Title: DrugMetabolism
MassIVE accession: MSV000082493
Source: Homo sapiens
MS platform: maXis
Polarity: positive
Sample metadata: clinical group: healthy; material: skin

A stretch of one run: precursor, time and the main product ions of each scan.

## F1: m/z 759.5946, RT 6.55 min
[
(759.596,1000);
(756.559,17);
(756.518,16);
(297.188,16);
(275.222,15);
(267.855,17);
(262.199,16);
(233.176,25);
(217.171,26);
(207.146,17);
(178.124,27);
(177.108,19);
(175.134,32);
(159.138,48);
(133.081,21);
(117.088,51);
(101.093,34);
(89.058,17)
]

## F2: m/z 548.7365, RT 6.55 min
[
(545.404,100);
(545.364,116);
(534.503,106);
(425.314,137);
(337.109,159);
(319.221,100);
(262.252,103);
(233.173,466);
(175.132,522);
(166.125,303);
(157.118,303);
(137.104,541);
(135.112,122);
(117.089,450);
(115.073,337);
(108.082,1000);
(99.076,150);
(87.040,191)
]

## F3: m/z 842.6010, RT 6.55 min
[
(840.659,404);
(840.548,430);
(840.220,639);
(839.876,1000);
(839.661,870);
(839.544,761);
(310.281,291);
(309.279,955);
(236.170,513);
(233.175,485);
(217.180,974);
(207.146,424);
(175.131,522);
(159.135,963);
(133.084,300);
(117.087,515);
(101.093,511);
(99.076,315)
]

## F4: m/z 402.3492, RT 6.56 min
[
(402.350,1000);
(387.320,16);
(377.999,42);
(373.195,19);
(369.000,22);
(352.693,19);
(347.986,18);
(296.236,16);
(206.136,20);
(191.102,22);
(178.101,21);
(177.089,111);
(163.073,141);
(150.063,55);
(138.064,172);
(137.056,133);
(136.047,46);
(130.949,16)
]

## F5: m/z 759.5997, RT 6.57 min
[
(759.593,1000);
(757.578,35);
(411.359,30);
(254.145,20);
(247.161,22);
(233.184,31);
(217.178,66);
(207.147,39);
(204.152,27);
(177.110,40);
(176.136,25);
(175.137,61);
(159.138,117);
(133.085,19);
(117.086,64);
(103.071,20);
(101.094,24);
(99.078,24)
]

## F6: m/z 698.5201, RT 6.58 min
[
(695.570,107);
(236.166,107);
(233.176,278);
(217.180,674);
(215.143,122);
(207.149,152);
(177.111,143);
(175.131,736);
(167.136,141);
(159.136,1000);
(157.120,112);
(117.088,953);
(108.082,161);
(103.072,258);
(101.093,554);
(99.077,112);
(87.077,200);
(81.026,115)
]

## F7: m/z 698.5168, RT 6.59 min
[
(496.331,138);
(291.216,166);
(233.174,343);
(218.181,168);
(217.180,487);
(207.146,377);
(178.129,112);
(176.132,198);
(175.131,583);
(167.137,125);
(159.135,1000);
(133.083,149);
(125.077,111);
(118.088,120);
(117.088,744);
(103.073,124);
(101.092,653);
(87.078,159)
]

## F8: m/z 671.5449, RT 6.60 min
[
(671.542,1000);
(669.965,85);
(669.464,95);
(613.323,26);
(371.314,45);
(309.279,56);
(233.173,36);
(217.179,42);
(207.141,30);
(178.125,30);
(177.110,32);
(175.133,69);
(159.137,94);
(133.084,45);
(117.088,139);
(108.083,29);
(101.092,44);
(89.055,25)
]

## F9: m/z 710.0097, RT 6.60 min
[
(706.482,297);
(706.147,171);
(365.136,333);
(309.276,347);
(275.221,149);
(265.191,255);
(236.168,437);
(217.179,1000);
(207.146,483);
(177.111,175);
(175.132,393);
(171.140,253);
(159.135,673);
(133.085,296);
(117.087,458);
(101.092,302);
(87.078,162);
(81.025,329)
]

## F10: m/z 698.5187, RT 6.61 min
[
(291.213,89);
(233.174,411);
(225.177,68);
(217.180,592);
(176.135,74);
(175.131,731);
(167.137,69);
(161.119,76);
(160.140,168);
(159.137,1000);
(133.083,80);
(118.092,106);
(117.088,788);
(115.074,179);
(103.071,103);
(101.093,532);
(99.079,75);
(87.076,178)
]

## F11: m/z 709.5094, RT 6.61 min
[
(323.231,151);
(309.279,455);
(291.219,123);
(265.190,141);
(236.171,294);
(233.172,214);
(218.184,142);
(217.180,877);
(207.146,356);
(178.124,280);
(177.108,197);
(175.132,466);
(160.141,132);
(159.135,1000);
(133.084,186);
(117.087,793);
(101.092,243);
(89.055,166)
]

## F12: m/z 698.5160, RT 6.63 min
[
(349.257,120);
(234.178,121);
(233.172,283);
(218.182,84);
(217.179,519);
(177.112,101);
(175.133,282);
(167.133,184);
(161.113,95);
(160.139,108);
(159.137,1000);
(133.084,155);
(117.087,942);
(115.073,95);
(103.070,109);
(102.095,90);
(101.093,397);
(87.076,241)
]

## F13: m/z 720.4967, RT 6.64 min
[
(720.500,1000);
(718.517,87);
(718.027,127);
(663.449,161);
(607.406,76);
(495.265,77);
(233.170,142);
(217.178,149);
(204.155,77);
(177.106,78);
(175.132,251);
(171.135,87);
(159.136,446);
(146.094,75);
(133.084,86);
(117.088,450);
(101.093,140);
(89.056,77)
]

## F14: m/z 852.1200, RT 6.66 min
[
(848.644,172);
(407.300,241);
(320.237,215);
(291.218,606);
(262.196,429);
(233.174,694);
(204.152,477);
(195.148,202);
(175.131,1000);
(166.125,365);
(159.137,302);
(157.121,419);
(133.084,194);
(117.088,666);
(115.074,439);
(108.082,346);
(101.093,335);
(99.076,333)
]

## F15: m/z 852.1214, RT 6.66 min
[
(349.259,220);
(320.238,144);
(291.216,475);
(262.195,515);
(233.175,852);
(204.154,370);
(195.149,259);
(175.132,1000);
(166.127,176);
(159.137,225);
(157.120,205);
(137.107,276);
(117.088,853);
(115.072,245);
(108.082,379);
(101.093,213);
(99.077,218);
(87.040,158)
]

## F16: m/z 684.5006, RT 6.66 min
[
(349.257,128);
(233.174,422);
(217.176,215);
(204.152,146);
(195.148,201);
(177.110,119);
(175.132,589);
(166.127,166);
(159.137,334);
(137.103,109);
(133.085,240);
(117.088,1000);
(115.073,245);
(108.082,339);
(101.093,199);
(99.076,287);
(89.055,111);
(87.040,210)
]

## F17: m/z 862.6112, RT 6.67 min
[
(859.576,417);
(859.083,356);
(853.582,292);
(679.461,399);
(505.333,302);
(365.136,560);
(302.208,345);
(273.188,390);
(244.166,685);
(233.176,481);
(215.145,326);
(186.124,492);
(175.133,694);
(159.135,481);
(117.087,1000);
(115.073,281);
(101.091,308);
(99.075,308)
]

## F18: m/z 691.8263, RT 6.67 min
[
(621.421,167);
(521.380,243);
(233.175,484);
(217.180,269);
(186.124,158);
(177.110,230);
(175.130,516);
(166.124,282);
(159.135,433);
(137.105,396);
(133.085,371);
(117.088,1000);
(115.071,183);
(108.083,247);
(103.073,162);
(101.093,482);
(99.076,229);
(89.055,199)
]

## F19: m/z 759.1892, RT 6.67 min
[
(757.573,177);
(756.602,112);
(265.192,160);
(236.167,145);
(233.173,319);
(217.180,592);
(207.148,239);
(177.108,170);
(175.132,497);
(160.141,200);
(159.136,1000);
(133.082,233);
(117.088,846);
(115.071,159);
(101.091,277);
(99.076,159);
(89.056,170);
(87.077,146)
]

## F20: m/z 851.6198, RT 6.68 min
[
(848.651,181);
(847.642,226);
(349.261,357);
(291.719,184);
(291.217,405);
(262.196,493);
(233.175,760);
(204.154,241);
(175.131,1000);
(166.127,316);
(159.136,207);
(137.105,396);
(117.088,823);
(115.073,320);
(108.083,317);
(101.093,278);
(99.077,258);
(87.040,229)
]

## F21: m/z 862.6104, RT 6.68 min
[
(859.081,433);
(737.498,354);
(679.458,544);
(563.377,531);
(505.341,358);
(447.296,582);
(365.135,450);
(273.187,1000);
(244.168,446);
(233.174,469);
(217.179,376);
(215.145,713);
(186.123,881);
(175.131,770);
(159.136,362);
(117.090,460);
(115.073,353);
(101.093,755)
]

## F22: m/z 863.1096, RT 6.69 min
[
(859.575,364);
(795.543,495);
(737.503,439);
(679.460,338);
(621.418,539);
(563.378,543);
(505.339,397);
(447.298,403);
(331.227,336);
(302.203,440);
(273.186,365);
(244.165,639);
(215.144,440);
(186.124,687);
(175.132,577);
(159.136,479);
(117.088,1000);
(101.093,319)
]

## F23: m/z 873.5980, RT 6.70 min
[
(873.601,1000);
(871.637,67);
(871.129,72);
(870.676,35);
(869.677,22);
(737.492,24);
(563.374,38);
(233.174,22);
(217.179,65);
(186.122,22);
(177.112,22);
(175.130,56);
(159.135,143);
(157.122,31);
(133.084,28);
(117.086,48);
(101.093,32);
(87.038,24)
]

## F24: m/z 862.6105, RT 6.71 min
[
(858.573,431);
(737.499,435);
(679.461,405);
(621.415,552);
(505.339,509);
(447.295,646);
(389.262,511);
(331.230,473);
(302.208,848);
(273.186,904);
(244.166,968);
(233.175,756);
(215.144,877);
(186.123,942);
(175.130,1000);
(159.135,710);
(117.089,791);
(101.092,732)
]

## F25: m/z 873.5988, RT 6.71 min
[
(873.601,1000);
(871.629,102);
(871.123,82);
(869.681,22);
(679.460,22);
(563.378,28);
(302.205,22);
(273.186,30);
(236.166,28);
(233.168,27);
(217.179,63);
(207.148,48);
(178.125,24);
(175.134,71);
(159.135,122);
(117.087,32);
(101.093,42);
(99.077,46)
]

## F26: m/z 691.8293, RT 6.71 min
[
(505.341,183);
(244.166,251);
(233.171,284);
(217.181,227);
(215.142,296);
(204.154,179);
(195.145,188);
(186.123,275);
(175.132,1000);
(166.127,402);
(159.135,474);
(157.118,302);
(137.105,388);
(133.084,204);
(117.088,983);
(115.072,370);
(108.082,674);
(101.092,492)
]

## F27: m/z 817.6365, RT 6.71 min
[
(817.637,1000);
(815.552,53);
(814.614,49);
(813.610,47);
(645.450,42);
(349.261,35);
(310.282,27);
(309.273,36);
(233.172,27);
(217.183,25);
(177.111,46);
(175.131,88);
(166.125,25);
(159.138,43);
(133.083,28);
(117.088,114);
(101.093,69);
(81.028,31)
]

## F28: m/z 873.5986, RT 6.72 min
[
(873.599,1000);
(871.628,137);
(871.119,116);
(870.668,27);
(737.506,20);
(291.218,20);
(236.167,43);
(233.174,38);
(218.183,19);
(217.177,100);
(207.147,42);
(196.157,18);
(175.132,22);
(159.136,96);
(157.121,26);
(117.087,83);
(101.093,35);
(99.075,21)
]

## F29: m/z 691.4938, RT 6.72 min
[
(679.471,230);
(447.290,321);
(244.167,230);
(233.174,584);
(224.169,192);
(215.150,283);
(206.139,252);
(177.111,200);
(175.131,849);
(166.126,306);
(159.136,368);
(137.106,379);
(117.088,1000);
(115.073,192);
(108.084,184);
(101.092,269);
(87.040,200);
(81.029,293)
]

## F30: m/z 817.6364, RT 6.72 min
[
(817.637,1000);
(815.773,25);
(815.633,24);
(815.523,29);
(814.608,41);
(813.655,38);
(603.442,23);
(349.259,25);
(309.278,30);
(233.172,38);
(217.180,53);
(175.133,78);
(166.124,24);
(159.137,79);
(157.120,28);
(117.087,63);
(101.092,35);
(89.056,31)
]

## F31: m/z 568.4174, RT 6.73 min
[
(486.382,216);
(485.378,266);
(425.301,119);
(412.368,232);
(411.364,1000);
(367.277,130);
(310.314,122);
(282.282,127);
(233.174,337);
(217.179,114);
(175.132,526);
(166.128,190);
(137.105,401);
(117.088,999);
(115.073,251);
(108.083,950);
(99.076,127);
(87.041,235)
]

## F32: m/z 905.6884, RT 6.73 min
[
(905.690,1000);
(903.929,43);
(903.672,43);
(903.589,81);
(903.261,93);
(902.919,85);
(902.762,35);
(902.645,31);
(901.735,55);
(733.499,30);
(265.189,38);
(236.168,77);
(217.181,75);
(207.150,30);
(177.109,30);
(175.134,31);
(159.136,128);
(101.091,46)
]

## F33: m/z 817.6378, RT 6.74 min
[
(817.637,1000);
(814.892,15);
(814.611,15);
(813.671,19);
(813.612,19);
(646.452,25);
(496.330,18);
(325.220,20);
(233.174,36);
(217.178,38);
(207.148,14);
(186.121,15);
(175.133,37);
(159.136,68);
(117.087,65);
(103.073,15);
(101.091,19);
(89.057,17)
]

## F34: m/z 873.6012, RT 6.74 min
[
(873.602,1000);
(871.624,88);
(871.127,89);
(737.500,20);
(447.291,25);
(265.190,25);
(233.175,23);
(217.179,53);
(215.144,18);
(207.146,35);
(177.114,20);
(175.133,23);
(160.142,20);
(159.136,106);
(157.121,25);
(133.082,35);
(101.093,50);
(87.077,21)
]

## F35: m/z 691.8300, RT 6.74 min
[
(563.376,239);
(505.332,228);
(447.292,424);
(233.177,524);
(217.176,239);
(215.151,506);
(207.148,293);
(195.804,262);
(186.123,219);
(175.133,1000);
(166.127,698);
(159.137,406);
(157.122,288);
(137.105,554);
(117.088,858);
(115.072,366);
(108.083,578);
(99.076,550)
]

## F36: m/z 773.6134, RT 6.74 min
[
(773.610,1000);
(772.037,112);
(771.683,26);
(771.597,26);
(771.527,137);
(770.682,32);
(770.625,66);
(769.677,37);
(769.615,34);
(601.423,20);
(309.281,44);
(217.181,21);
(177.111,33);
(175.126,37);
(159.135,40);
(133.082,34);
(117.088,37);
(101.090,21)
]

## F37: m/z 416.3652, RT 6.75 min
[
(416.366,1000);
(205.120,33);
(191.106,90);
(177.090,35);
(165.090,14);
(152.078,50);
(151.073,331);
(150.068,42)
]

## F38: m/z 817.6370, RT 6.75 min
[
(817.636,1000);
(815.637,13);
(815.531,18);
(815.212,25);
(814.644,14);
(813.646,16);
(309.277,26);
(236.160,16);
(233.174,23);
(217.181,52);
(207.148,27);
(175.134,26);
(159.134,46);
(133.083,15);
(117.088,45);
(101.094,24);
(99.077,16);
(89.055,18)
]

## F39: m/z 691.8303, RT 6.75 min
[
(621.425,281);
(389.253,184);
(291.214,258);
(233.172,399);
(217.180,278);
(215.146,282);
(195.808,214);
(195.148,249);
(175.132,571);
(166.125,478);
(159.136,384);
(157.118,510);
(137.103,260);
(117.088,1000);
(115.072,284);
(108.082,436);
(101.091,349);
(87.039,217)
]

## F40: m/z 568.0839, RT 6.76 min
[
(565.563,240);
(485.382,779);
(438.346,200);
(411.359,193);
(299.304,172);
(291.218,204);
(282.283,167);
(233.176,476);
(175.130,502);
(166.126,290);
(137.105,352);
(133.087,219);
(117.087,644);
(115.073,388);
(108.083,1000);
(101.091,161);
(99.078,324);
(87.079,122)
]

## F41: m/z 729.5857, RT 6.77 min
[
(729.586,1000);
(727.595,42);
(726.591,92);
(725.591,27);
(291.210,28);
(233.175,71);
(219.160,20);
(217.180,106);
(207.148,18);
(199.166,22);
(176.131,28);
(175.131,128);
(160.138,31);
(159.138,139);
(117.087,143);
(102.097,24);
(101.092,95);
(87.077,41)
]

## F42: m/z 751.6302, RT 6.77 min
[
(751.632,292);
(750.023,1000);
(749.521,991);
(349.259,157);
(283.176,277);
(257.255,156);
(233.174,225);
(227.200,209);
(217.178,368);
(177.111,185);
(175.131,332);
(166.127,154);
(159.137,375);
(133.085,229);
(117.088,598);
(101.092,384);
(89.055,245);
(87.040,160)
]

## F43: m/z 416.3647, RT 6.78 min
[
(416.366,1000);
(373.304,14);
(205.121,27);
(191.106,104);
(177.090,31);
(165.092,13);
(152.077,26);
(151.073,306);
(150.068,31)
]

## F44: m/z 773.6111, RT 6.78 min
[
(773.611,1000);
(772.032,59);
(771.670,10);
(771.618,11);
(771.531,61);
(770.614,32);
(769.667,18);
(769.615,29);
(309.277,26);
(236.173,8);
(233.175,11);
(217.174,8);
(175.132,18);
(159.139,15);
(133.085,12);
(101.092,16);
(87.072,8);
(81.026,8)
]

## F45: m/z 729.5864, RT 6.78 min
[
(729.584,1000);
(727.589,13);
(726.590,58);
(725.589,14);
(291.218,17);
(257.251,11);
(233.174,68);
(218.184,13);
(217.179,61);
(177.111,11);
(175.132,77);
(160.141,14);
(159.136,123);
(133.085,11);
(117.088,86);
(103.071,24);
(101.091,49);
(87.077,19)
]

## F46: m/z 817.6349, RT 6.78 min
[
(817.637,1000);
(815.878,32);
(815.524,52);
(815.201,58);
(814.869,42);
(813.635,13);
(371.242,15);
(309.281,24);
(291.217,22);
(265.189,14);
(233.174,28);
(217.180,45);
(207.148,17);
(175.134,46);
(159.136,88);
(133.083,19);
(117.088,37);
(101.092,45)
]

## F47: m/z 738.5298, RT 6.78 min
[
(294.213,114);
(265.187,199);
(236.171,320);
(233.171,101);
(227.201,161);
(218.193,97);
(217.181,527);
(207.146,281);
(196.158,80);
(178.128,145);
(175.131,235);
(161.119,99);
(159.137,1000);
(117.088,504);
(115.071,144);
(101.093,168);
(83.080,83);
(81.028,108)
]

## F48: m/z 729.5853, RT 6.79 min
[
(729.585,1000);
(727.586,14);
(726.595,54);
(725.591,31);
(291.220,24);
(233.175,56);
(218.188,12);
(217.178,65);
(204.156,14);
(196.155,20);
(175.132,90);
(167.133,20);
(159.136,187);
(133.084,13);
(117.089,104);
(101.092,89);
(99.075,12);
(87.075,21)
]

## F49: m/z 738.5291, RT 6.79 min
[
(349.270,117);
(294.214,181);
(265.191,229);
(236.171,230);
(233.172,290);
(227.199,246);
(217.181,656);
(207.148,660);
(178.124,288);
(175.134,155);
(160.139,170);
(159.136,1000);
(133.084,149);
(117.088,458);
(115.072,128);
(103.070,135);
(101.093,477);
(81.027,137)
]

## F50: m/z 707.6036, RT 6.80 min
[
(707.598,738);
(705.509,717);
(365.141,874);
(291.214,266);
(285.277,395);
(283.256,266);
(257.249,584);
(239.148,619);
(233.171,423);
(177.111,332);
(175.131,1000);
(166.124,486);
(159.136,745);
(133.084,891);
(117.088,647);
(108.081,269);
(101.095,318);
(89.056,350)
]

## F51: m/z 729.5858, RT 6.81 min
[
(729.585,1000);
(727.598,20);
(726.593,32);
(725.595,17);
(291.215,29);
(234.182,15);
(233.175,44);
(218.184,17);
(217.179,78);
(175.132,116);
(160.138,22);
(159.137,164);
(118.090,17);
(117.088,120);
(103.074,20);
(101.093,65);
(99.078,15);
(87.076,32)
]

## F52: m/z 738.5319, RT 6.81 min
[
(291.217,138);
(275.221,118);
(265.191,167);
(236.165,361);
(233.173,203);
(218.182,104);
(217.179,719);
(207.147,512);
(178.124,129);
(177.111,106);
(175.131,284);
(159.136,1000);
(117.088,504);
(103.073,126);
(101.092,375);
(99.076,135);
(87.077,170);
(81.027,141)
]

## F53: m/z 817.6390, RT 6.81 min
[
(817.637,1000);
(815.876,32);
(815.541,65);
(815.198,40);
(814.870,52);
(356.066,23);
(355.071,83);
(299.063,53);
(265.195,20);
(239.094,23);
(236.170,19);
(233.174,25);
(217.180,72);
(207.148,33);
(175.133,22);
(159.136,110);
(117.089,81);
(101.092,31)
]

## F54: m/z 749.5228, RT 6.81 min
[
(749.522,1000);
(747.535,167);
(291.215,57);
(283.264,67);
(244.167,63);
(233.172,64);
(227.198,82);
(218.183,66);
(217.181,138);
(207.146,76);
(177.111,160);
(175.132,195);
(159.136,261);
(133.084,240);
(117.088,299);
(115.073,62);
(101.093,152);
(89.055,129)
]

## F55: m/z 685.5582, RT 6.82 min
[
(685.559,1000);
(483.353,23);
(349.257,41);
(291.218,80);
(233.174,229);
(204.153,27);
(195.145,24);
(175.132,255);
(166.126,61);
(159.137,61);
(157.119,38);
(137.105,84);
(117.088,321);
(115.073,91);
(108.082,129);
(101.093,47);
(99.077,80);
(87.039,36)
]

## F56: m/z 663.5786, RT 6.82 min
[
(663.580,408);
(661.455,271);
(607.387,238);
(551.327,296);
(257.247,1000);
(218.182,318);
(217.176,231);
(195.122,621);
(177.109,379);
(175.130,733);
(159.135,466);
(133.085,278);
(125.129,217);
(117.088,798);
(115.071,217);
(101.093,321);
(89.053,329);
(83.081,209)
]

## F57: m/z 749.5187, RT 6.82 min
[
(749.521,1000);
(747.553,101);
(747.055,99);
(291.225,73);
(283.267,63);
(283.175,96);
(239.146,63);
(233.175,116);
(227.200,123);
(217.180,168);
(186.125,86);
(177.113,160);
(175.132,272);
(159.137,225);
(133.083,346);
(117.085,281);
(101.095,74);
(89.055,123)
]

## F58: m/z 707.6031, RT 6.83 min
[
(707.602,333);
(705.509,231);
(365.142,207);
(291.219,234);
(283.264,193);
(257.251,234);
(239.157,220);
(233.176,415);
(227.196,352);
(221.136,193);
(217.176,161);
(177.114,225);
(175.132,728);
(159.136,334);
(133.083,1000);
(117.088,674);
(115.074,218);
(101.093,227)
]

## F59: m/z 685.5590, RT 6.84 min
[
(685.560,1000);
(407.301,29);
(349.260,40);
(291.217,59);
(233.173,164);
(204.155,44);
(195.146,30);
(175.133,224);
(166.125,78);
(159.136,45);
(157.121,46);
(137.105,70);
(117.088,282);
(115.072,76);
(108.083,120);
(101.092,47);
(99.078,53);
(87.039,56)
]

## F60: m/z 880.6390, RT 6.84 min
[
(878.899,277);
(876.684,254);
(368.269,238);
(349.258,248);
(291.218,830);
(262.193,392);
(233.173,980);
(217.180,238);
(207.147,299);
(204.152,376);
(199.172,238);
(176.135,428);
(175.130,1000);
(159.136,437);
(117.089,994);
(108.083,498);
(101.094,232);
(99.077,219)
]
